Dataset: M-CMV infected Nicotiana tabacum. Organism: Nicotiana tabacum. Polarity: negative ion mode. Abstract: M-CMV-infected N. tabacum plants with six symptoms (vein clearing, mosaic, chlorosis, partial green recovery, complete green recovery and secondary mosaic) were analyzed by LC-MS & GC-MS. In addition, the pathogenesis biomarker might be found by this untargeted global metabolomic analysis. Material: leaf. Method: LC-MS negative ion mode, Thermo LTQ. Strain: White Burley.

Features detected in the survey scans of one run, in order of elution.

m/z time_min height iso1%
172.4 5.87 3.0e3 -
680.6 5.87 2.3e3 -
921.6 5.87 2.3e3 -
251.4 5.87 1.6e3 -
786.7 5.87 1.4e3 -
967.4 5.87 1.3e3 -
889.2 5.88 3.9e3 -
955.6 5.88 3.0e3 -
990.5 5.88 2.8e3 -
491.4 5.88 2.8e3 -
622.7 5.88 2.7e3 -
663.9 5.88 2.2e3 -
710.7 5.88 2.1e3 -
866.8 5.88 1.8e3 -
994.5 5.88 1.7e3 -
715.8 5.88 1.7e3 -
521.6 5.88 1.6e3 -
864.5 5.88 1.6e3 -
933.6 5.88 1.3e3 -
809.2 5.89 4.0e3 -
322.4 5.89 2.3e3 -
935.5 5.89 2.3e3 -
205.2 5.89 2.0e3 -
635.1 5.89 1.7e3 -
784.6 5.89 1.6e3 -
958.3 5.89 1.4e3 -
270.5 5.89 1.4e3 -
579.5 5.89 1.3e3 -
118.2 5.89 1.3e3 -
932.0 5.89 1.3e3 -
189.2 5.89 1.0e3 -
787.9 5.89 4.1e3 -
859.9 5.89 2.7e3 -
582.4 5.89 2.0e3 -
505.5 5.89 2.0e3 -
703.8 5.89 1.5e3 -
947.4 5.89 1.2e3 -
207.1 5.89 8.0e2 -
215.3 5.89 7.7e2 -
969.6 5.90 4.8e3 63
922.6 5.90 4.5e3 -
829.8 5.90 3.0e3 -
604.9 5.90 2.4e3 57
828.6 5.90 2.1e3 -
657.9 5.90 1.7e3 -
863.3 5.91 3.3e3 -
711.7 5.91 2.7e3 -
804.8 5.91 1.7e3 -
871.7 5.91 1.5e3 -
623.7 5.91 1.3e3 -
460.6 5.91 4.3e3 -
638.9 5.91 1.9e3 -
828.9 5.91 1.8e3 -
865.6 5.91 1.6e3 -
635.4 5.91 1.1e3 -
259.3 5.91 1.1e3 -
691.8 5.91 1.0e3 -
839.3 5.91 1.0e3 -
96.3 5.91 1.0e3 -
340.6 5.91 9.5e2 -
701.8 5.92 3.2e3 -
956.4 5.92 2.4e3 84
144.2 5.92 1.8e3 -
641.8 5.92 1.3e3 -
507.7 5.92 1.2e3 -
641.1 5.92 1.2e3 -
840.7 5.92 8.8e2 -
437.5 5.93 4.5e3 -
543.1 5.93 4.0e3 -
764.5 5.93 3.6e3 -
849.5 5.93 2.1e3 -
842.5 5.93 2.1e3 -
707.7 5.93 1.5e3 -
810.7 5.93 1.4e3 74
439.5 5.93 1.1e3 -
627.7 5.93 9.3e2 -
412.4 5.93 9.1e2 -
835.7 5.94 4.9e3 -
494.5 5.94 3.2e3 -
846.7 5.94 2.1e3 -
563.7 5.94 1.9e3 -
801.7 5.94 1.6e3 -
609.4 5.94 1.4e3 -
174.1 5.94 1.2e3 -
688.7 5.94 1.2e3 -
521.7 5.94 1.1e3 -
984.6 5.94 8.3e2 -
776.9 5.95 3.3e3 -
502.7 5.95 2.0e3 -
731.0 5.95 1.6e3 -
529.6 5.95 1.5e3 -
392.7 5.95 1.1e3 -
132.1 5.95 1.1e3 -
651.7 5.95 1.1e3 -
287.5 5.95 7.1e2 -
462.6 5.95 6.8e2 -
699.7 5.95 4.6e3 -
198.2 5.95 1.3e3 -
580.7 5.95 1.2e3 -
622.9 5.95 1.1e3 -
